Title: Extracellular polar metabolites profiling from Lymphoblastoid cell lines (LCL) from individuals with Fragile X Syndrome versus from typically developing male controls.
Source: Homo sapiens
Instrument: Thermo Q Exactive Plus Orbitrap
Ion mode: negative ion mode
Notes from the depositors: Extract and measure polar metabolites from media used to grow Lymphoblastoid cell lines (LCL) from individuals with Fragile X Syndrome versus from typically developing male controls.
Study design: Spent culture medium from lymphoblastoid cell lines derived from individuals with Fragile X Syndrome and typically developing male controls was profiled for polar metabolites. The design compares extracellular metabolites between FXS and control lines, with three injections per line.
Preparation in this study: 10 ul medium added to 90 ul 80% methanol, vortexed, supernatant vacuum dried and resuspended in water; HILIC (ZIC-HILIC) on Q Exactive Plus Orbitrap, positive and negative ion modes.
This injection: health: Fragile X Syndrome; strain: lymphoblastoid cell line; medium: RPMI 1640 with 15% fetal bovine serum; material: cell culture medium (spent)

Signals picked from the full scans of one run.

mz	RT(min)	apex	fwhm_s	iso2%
89.023	8.53	1.1e7	10	-
88.039	8.53	6.9e5	10	-
102.055	8.58	9.1e5	6	-
92.024	8.58	4.1e5	19	-
325.025	8.65	5.1e5	10	2
98.023	8.68	5.9e5	16	-
225.099	8.68	2.5e6	13	-
100.932	8.70	1.0e6	6	-
129.037	8.70	7.8e5	6	-
168.027	8.70	7.0e5	19	-
131.035	8.70	6.4e5	9	-
337.063	8.70	4.7e5	15	-
196.072	8.72	1.0e6	11	-
88.039	8.72	5.4e5	6	-
183.970	8.75	5.8e6	16	3
74.023	8.75	2.2e6	16	-
315.081	8.75	1.4e6	13	-
201.981	8.75	1.3e6	16	-
184.970	8.75	5.7e5	16	-
245.971	8.75	5.3e6	14	-
227.960	8.75	6.0e5	14	1
146.045	8.77	6.7e7	13	1
128.034	8.77	1.7e7	14	-
102.055	8.77	7.3e6	13	-
174.040	8.77	7.7e5	11	-
104.034	8.77	7.6e5	16	-
165.959	8.77	5.6e5	14	-
100.932	8.79	1.1e6	13	-
93.033	8.79	6.3e5	10	-
246.971	8.79	5.0e5	13	-
94.979	8.84	5.9e6	16	-
98.023	8.84	5.1e5	27	-
89.023	8.87	8.8e6	10	-
131.035	8.87	5.7e5	7	-
133.032	8.87	5.0e5	7	-
88.039	8.89	1.8e6	16	-
80.964	8.89	5.1e5	20	-
132.029	8.91	1.3e7	14	-
231.955	8.91	8.3e5	10	-
131.081	8.91	7.8e5	13	-
174.088	8.91	5.4e5	13	-
143.975	8.91	4.9e5	10	-
113.023	8.94	5.6e5	16	-
205.960	8.94	4.5e5	14	-
131.035	8.96	5.8e5	10	-
93.033	9.04	6.1e5	10	-
194.905	9.06	3.2e6	58	-
195.905	9.06	5.1e5	58	-
117.927	9.08	5.7e5	15	-
175.024	9.11	7.8e5	15	-
89.023	9.13	8.1e6	6	-
130.086	9.13	1.3e6	44	-
134.894	9.13	8.5e5	39	-
87.007	9.13	7.7e5	17	-
113.023	9.13	5.0e5	7	-
117.018	9.16	1.2e7	12	-
147.029	9.16	2.0e6	12	-
73.028	9.16	1.0e6	13	-
129.018	9.16	4.9e5	13	-
116.927	9.18	4.8e6	38	-
83.024	9.21	7.0e5	9	-
94.979	9.25	4.3e6	10	-
89.023	9.35	7.5e6	17	-
145.013	9.35	6.8e6	13	1
101.023	9.35	3.7e6	13	-
80.964	9.35	5.1e5	20	-
94.979	9.37	4.2e6	13	-
241.012	9.40	7.9e5	10	1
260.998	9.40	5.7e5	12	-
250.946	9.40	5.4e5	12	47
239.016	9.40	8.3e6	11	-
120.011	9.42	1.1e6	12	-
96.968	9.42	7.9e5	4	-
203.942	9.42	5.1e5	9	-
83.024	9.45	8.2e5	12	-
240.020	9.45	5.1e5	10	-
98.023	9.45	4.6e5	32	-
78.958	9.47	2.7e6	4	-
132.056	9.47	8.8e5	26	-
93.033	9.47	6.3e5	26	-
178.883	9.52	1.8e6	17	-
89.023	9.54	7.3e6	14	-
130.086	9.54	1.2e6	12	-
115.002	9.57	1.1e6	6	-
78.958	9.59	2.9e7	7	-
96.968	9.62	5.0e7	12	1
194.946	9.62	1.6e7	16	2
176.935	9.62	1.4e7	16	1
158.924	9.62	1.1e6	14	-
216.928	9.62	6.7e5	48	-
414.846	9.62	2.1e6	12	3
292.924	9.64	1.2e6	22	-
134.016	9.64	8.8e5	14	-
512.823	9.64	7.2e5	14	5
132.029	9.64	4.4e5	17	-
334.880	9.64	4.4e5	23	-
78.958	9.66	2.7e7	6	-
146.045	9.66	8.9e5	17	-
161.044	9.66	8.2e5	7	-
83.024	9.66	7.0e5	6	-
133.013	9.69	1.9e7	14	-
115.002	9.69	2.2e6	10	-
132.056	9.69	1.4e6	9	-
131.035	9.69	8.0e5	33	-
314.906	9.69	6.2e5	29	-
78.958	9.71	1.8e7	6	-
80.964	9.71	5.2e5	50	-
200.986	9.74	4.5e5	17	-
179.055	9.78	1.9e7	16	1
161.045	9.78	1.5e6	13	-
261.007	9.78	8.5e5	14	1
131.035	9.78	6.7e5	9	-
118.040	9.78	5.3e5	17	-
130.040	9.78	4.6e5	45	-
106.040	9.81	4.1e6	32	-
107.035	9.81	3.0e6	11	-
145.051	9.81	1.1e6	7	-
83.024	9.81	9.8e5	27	-
148.051	9.81	5.7e5	7	-
122.035	9.81	5.6e5	7	-
90.008	9.81	5.1e5	26	-
92.024	9.81	5.1e5	7	-
121.051	9.81	4.9e5	7	-
136.050	9.81	4.9e5	7	-
134.035	9.81	4.5e5	43	-
163.062	9.81	4.3e5	29	-
89.023	9.83	6.6e6	16	-
130.086	9.83	9.9e5	7	-
325.184	9.83	5.6e5	29	5
96.968	9.86	1.5e7	11	-
196.894	9.86	1.3e7	19	-
178.883	9.86	3.9e6	16	-
179.884	9.86	4.4e5	19	-
197.894	9.88	1.5e6	19	-
194.900	9.88	7.2e5	17	-
296.820	9.95	6.8e5	25	6
130.086	10.05	1.1e6	22	-
78.958	10.14	2.7e6	13	-
89.023	10.22	4.3e6	12	-
199.969	10.39	1.4e6	16	-
80.964	10.39	5.1e5	10	-
76.969	10.48	4.5e5	35	-
130.086	10.51	9.0e5	28	-
107.035	10.53	2.1e6	7	-
78.958	10.53	1.4e6	16	-
80.964	10.53	4.7e5	7	-
89.023	10.56	5.0e6	7	-
194.905	10.56	2.5e6	39	-
83.024	10.68	6.7e5	36	-
80.964	10.70	4.6e5	9	-
96.959	10.73	8.1e6	4	-
117.927	10.73	4.2e5	89	-
98.954	10.75	7.1e5	4	-
76.969	10.75	4.6e5	12	-
78.958	10.80	8.6e5	6	-
93.033	10.80	6.3e5	65	-
138.969	10.82	4.8e5	16	-
96.959	10.87	5.4e7	10	-
259.839	10.87	4.3e6	15	-
196.885	10.87	2.5e6	20	-
216.981	10.87	9.7e5	20	-
179.882	10.87	5.3e5	17	-
76.969	10.87	4.8e5	9	-
98.963	10.87	4.5e5	15	-
194.927	10.90	1.1e7	15	10
98.954	10.90	2.4e6	15	-
260.839	10.90	5.5e5	15	10
97.958	10.90	4.5e5	10	-
118.941	10.90	4.5e5	4	-
129.018	10.92	1.3e6	6	-
89.023	10.94	4.5e6	22	-
107.035	10.97	1.6e6	6	-
216.909	10.97	1.2e6	20	-
134.893	10.97	8.3e5	25	-
132.056	10.97	7.6e5	12	-
173.008	10.99	3.1e6	13	1
129.018	10.99	1.8e6	9	-
109.039	10.99	8.7e5	26	-
130.086	10.99	8.4e5	15	-
93.033	10.99	6.8e5	55	-
85.028	11.02	8.4e5	13	-
111.008	11.04	1.4e6	15	-
107.035	11.04	1.1e6	6	-
191.019	11.07	8.9e6	15	2
89.023	11.07	4.7e6	15	-
130.086	11.14	7.4e5	15	-
96.968	11.16	1.3e6	15	-
78.958	11.16	7.9e5	4	-
78.958	11.26	6.9e5	7	-
94.979	11.33	2.7e6	12	-
89.023	11.36	3.6e6	20	-
130.086	11.36	8.2e5	9	-
78.958	11.36	6.6e5	39	-
107.035	11.38	2.1e6	44	-
132.056	11.38	9.9e5	44	-
145.051	11.38	9.0e5	44	-
131.035	11.38	6.6e5	17	-
91.029	11.38	4.7e5	32	-
131.081	11.58	1.3e7	17	1
130.086	11.67	7.7e5	6	-
131.035	11.70	5.5e5	18	-
91.029	11.70	4.6e5	29	-
122.035	11.70	4.5e5	29	-
94.979	11.72	3.3e6	25	-
89.023	11.75	3.5e6	10	-
94.979	11.84	3.3e6	9	-
76.969	11.87	8.4e5	57	-
134.894	11.89	5.7e6	6	-
89.023	11.89	4.2e6	6	-
136.891	11.89	1.9e6	6	-
130.086	11.89	8.1e5	18	-
135.894	11.89	6.8e5	6	-
96.968	12.04	7.9e5	6	-
107.035	12.06	1.3e6	15	-
78.958	12.06	5.0e5	9	-
80.964	12.06	4.6e5	7	-
94.979	12.16	3.3e6	7	-
89.023	12.16	2.8e6	12	-
78.958	12.16	4.7e5	6	-
80.964	12.16	4.3e5	6	-
83.024	12.19	4.5e5	15	-
94.979	12.28	3.3e6	4	-
78.958	12.28	4.5e5	6	-
80.964	12.31	4.8e5	7	-
89.023	12.33	2.7e6	9	-
130.086	12.36	7.6e5	18	-
106.040	12.41	4.3e6	6	-
109.039	12.41	1.1e6	25	-
145.051	12.41	1.0e6	6	-
131.035	12.41	8.3e5	6	-
91.029	12.41	5.9e5	10	-
122.035	12.41	5.7e5	6	-
148.051	12.41	5.6e5	6	-
136.051	12.41	4.9e5	6	-
134.035	12.41	4.8e5	6	-
157.051	12.41	4.6e5	6	-
118.040	12.41	4.5e5	6	-
90.008	12.41	4.4e5	35	-
121.051	12.41	4.4e5	6	-
130.040	12.41	4.3e5	6	-
94.979	12.43	3.8e6	12	-
89.023	12.43	2.6e6	13	-
117.927	12.43	4.1e5	9	-
130.086	12.45	6.7e5	6	-
83.024	12.53	4.7e5	4	-
94.979	12.60	3.6e6	9	-
130.086	12.60	6.1e5	9	-
145.097	12.62	3.4e6	22	-
89.023	12.62	2.5e6	6	-
107.035	12.62	1.4e6	23	-
83.024	12.65	4.7e5	7	-
80.964	12.65	4.7e5	12	-
83.024	12.72	5.3e5	6	-
130.086	12.75	6.7e5	10	-
117.927	12.75	4.3e5	25	-
89.023	12.92	2.6e6	9	-
130.086	12.92	6.9e5	9	-
80.964	12.96	4.8e5	16	-
107.035	12.99	2.1e6	6	-
76.969	12.99	9.2e5	63	-
83.024	12.99	7.5e5	16	-
148.051	12.99	5.6e5	4	-
91.029	12.99	5.5e5	10	-
195.086	13.01	4.6e5	36	-
89.023	13.08	2.3e6	32	-
173.103	13.11	1.9e7	22	-
131.081	13.11	5.1e6	22	-
76.969	13.11	9.5e5	71	-
258.082	13.11	4.9e5	27	-
156.077	13.13	5.5e5	22	-
521.328	13.13	4.5e5	15	4
369.198	13.16	1.1e6	21	-
130.086	13.18	6.3e5	6	-
94.979	13.21	4.0e6	12	-
80.964	13.28	5.1e5	19	-
94.979	13.33	3.8e6	9	-
83.024	13.33	6.0e5	16	-
130.086	13.40	6.6e5	13	-
94.979	13.47	3.8e6	6	-
80.964	13.50	4.6e5	6	-
91.029	13.50	4.3e5	12	-
89.023	13.64	2.2e6	7	-
117.927	13.67	4.4e5	10	-
94.979	13.81	3.7e6	4	-
89.023	13.81	2.1e6	15	-
130.086	13.88	6.1e5	9	-
83.024	13.93	7.0e5	16	-
117.927	13.93	4.5e5	16	-
107.035	13.96	1.6e6	9	-
109.039	13.96	1.0e6	19	-
132.056	13.96	7.7e5	18	-
131.035	13.96	5.2e5	16	-
91.029	13.96	4.8e5	20	-
80.964	13.96	4.8e5	10	-
89.023	14.08	1.8e6	10	-
117.927	14.13	4.4e5	12	-
130.086	14.20	6.4e5	6	-
89.023	14.23	1.9e6	63	-
83.024	14.25	4.5e5	4	-
83.024	14.35	4.5e5	6	-
94.979	14.42	3.6e6	7	-
130.086	14.42	5.7e5	19	-
80.964	14.57	4.5e5	9	-
83.024	14.62	6.5e5	16	-
109.039	14.64	9.4e5	22	-
80.964	14.64	4.5e5	6	-
91.029	14.64	4.5e5	9	-
109.039	14.76	8.6e5	12	-
130.086	14.76	6.5e5	12	-
117.927	14.76	4.4e5	70	-
130.086	14.91	5.8e5	15	-
80.964	14.96	4.6e5	15	-
91.029	14.96	4.4e5	6	-
107.035	14.98	1.6e6	72	-
132.056	14.98	6.9e5	92	-
83.024	15.01	5.6e5	22	-
109.039	15.20	9.6e5	9	-
83.024	15.20	6.5e5	6	-
80.964	15.23	4.5e5	7	-
130.086	15.32	5.9e5	18	-
83.024	15.35	6.2e5	10	-
80.964	15.35	4.4e5	6	-
109.039	15.37	8.5e5	12	-
76.969	15.40	8.2e5	48	-
89.023	15.49	1.8e6	19	-
117.927	15.49	4.3e5	13	-
109.039	15.52	6.9e5	6	-
130.086	15.62	5.9e5	19	-
89.023	15.69	1.6e6	32	-
109.039	15.69	8.9e5	13	-
83.024	15.69	5.1e5	10	-
91.029	15.69	4.3e5	28	-
98.023	15.69	4.3e5	69	-
117.927	15.76	4.5e5	10	-
94.979	15.88	3.2e6	31	-
89.023	16.15	1.5e6	6	-
109.039	16.20	9.5e5	9	-
83.024	16.20	7.3e5	25	-
91.029	16.20	4.5e5	12	-
130.086	16.27	6.6e5	25	-
109.039	16.37	7.8e5	6	-
83.024	16.45	5.3e5	6	-
